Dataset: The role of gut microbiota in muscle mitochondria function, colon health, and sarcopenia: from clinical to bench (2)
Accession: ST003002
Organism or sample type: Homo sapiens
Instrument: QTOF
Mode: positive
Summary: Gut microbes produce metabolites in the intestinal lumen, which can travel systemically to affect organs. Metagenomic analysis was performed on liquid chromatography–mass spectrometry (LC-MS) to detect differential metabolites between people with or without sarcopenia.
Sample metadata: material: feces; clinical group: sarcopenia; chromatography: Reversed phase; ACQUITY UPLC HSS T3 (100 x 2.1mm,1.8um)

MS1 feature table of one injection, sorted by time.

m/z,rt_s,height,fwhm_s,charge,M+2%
660.3,644,8.3e2,15,-,-
350.3,644,7.3e2,9,-,-
239.1,644,5.4e2,11,-,-
89.1,644,3.8e2,17,-,-
584.4,644,8.6e2,13,1,-
377.3,644,6.8e2,8,-,-
195.1,644,5.9e2,12,-,-
661.3,647,3.1e2,11,-,-
399.3,647,1.6e3,9,1,-
355.3,647,6.5e2,10,-,-
151.1,647,4.6e2,10,-,-
616.4,647,3.8e2,2,-,-
228.1,648,3.0e2,5,-,-
294.3,649,8.2e2,4,-,-
397.4,653,3.5e2,2,-,-
599.4,653,9.5e2,4,-,-
435.3,653,4.9e2,4,-,-
362.3,653,4.1e2,7,-,-
616.4,653,3.2e2,2,-,-
531.3,656,1.7e3,3,1,-
322.3,656,1.7e3,6,1,-
548.3,656,8.9e2,3,-,-
446.4,657,4.2e2,13,-,-
151.1,657,3.0e2,4,-,-
429.3,658,6.1e2,15,-,-
461.4,658,4.0e2,14,-,-
281.2,658,3.3e2,4,-,-
444.3,658,3.2e2,9,-,-
447.3,658,2.7e2,4,-,-
670.5,658,2.6e2,4,-,-
457.3,658,4.3e2,10,-,-
637.3,659,1.1e3,3,1,-
659.3,659,7.1e2,3,-,-
295.2,659,3.2e2,5,-,-
419.3,660,3.2e2,3,-,-
483.4,661,3.4e2,10,-,-
585.4,661,3.4e2,6,-,-
485.4,662,3.3e2,5,-,-
548.2,663,1.1e3,4,-,-
549.2,663,8.7e2,4,-,-
435.3,663,3.2e2,2,-,-
469.3,664,3.2e2,11,-,-
599.4,664,4.4e2,10,-,-
598.4,665,4.4e2,5,-,-
716.5,666,3.8e2,10,-,-
535.3,666,1.7e3,4,1,-
673.5,666,2.7e2,4,-,-
628.5,667,1.1e3,11,1,-
499.3,667,7.9e2,5,-,-
584.5,668,1.5e3,7,1,-
347.3,668,7.1e2,4,-,-
399.3,668,3.7e2,9,-,-
205.1,668,2.8e2,5,-,-
589.4,668,4.1e2,9,-,-
181.1,669,4.8e2,3,-,-
672.5,670,6.8e2,12,-,-
453.4,672,5.5e2,10,-,-
584.5,672,1.5e3,1,-,-
364.3,672,4.1e2,10,-,-
151.1,673,4.2e2,15,-,-
205.1,673,3.9e2,3,-,-
461.4,673,3.4e2,4,-,-
239.1,673,3.3e2,10,-,-
585.5,674,5.4e2,4,-,-
89.1,674,4.0e2,11,-,-
391.3,674,2.7e2,3,-,-
545.4,675,5.6e2,12,-,-
195.1,675,4.9e2,15,-,-
207.2,675,2.6e2,10,-,-
283.2,675,3.1e2,4,-,-
108.0,676,3.6e2,5,-,-
483.4,676,2.6e2,6,-,-
458.4,676,3.7e2,9,-,-
501.4,677,9.1e2,10,1,-
348.3,677,8.5e2,7,-,-
599.4,678,3.7e2,6,-,-
408.4,678,1.6e3,10,1,-
457.3,678,1.4e3,10,-,-
413.3,678,9.2e2,12,-,-
391.3,679,2.9e2,3,-,-
159.0,679,3.8e2,58,-,-
87.0,680,6.6e2,28,-,-
205.1,680,3.4e2,11,-,-
429.3,681,5.6e2,8,-,-
335.3,681,3.9e2,2,-,-
427.4,681,2.8e2,2,-,-
328.3,687,5.7e2,3,-,-
593.3,688,1.2e3,3,1,-
592.3,688,4.2e2,2,-,-
185.1,689,1.1e3,23,-,-
108.0,689,3.5e2,10,-,-
447.3,690,3.9e2,6,-,-
600.5,692,3.1e2,7,-,-
165.1,693,9.7e2,4,-,-
447.3,693,1.6e3,5,1,-
501.4,693,2.8e2,4,-,-
228.2,694,4.8e2,2,-,-
675.7,694,3.2e2,4,-,-
455.3,694,6.4e2,7,-,-
663.5,694,5.7e2,45,-,-
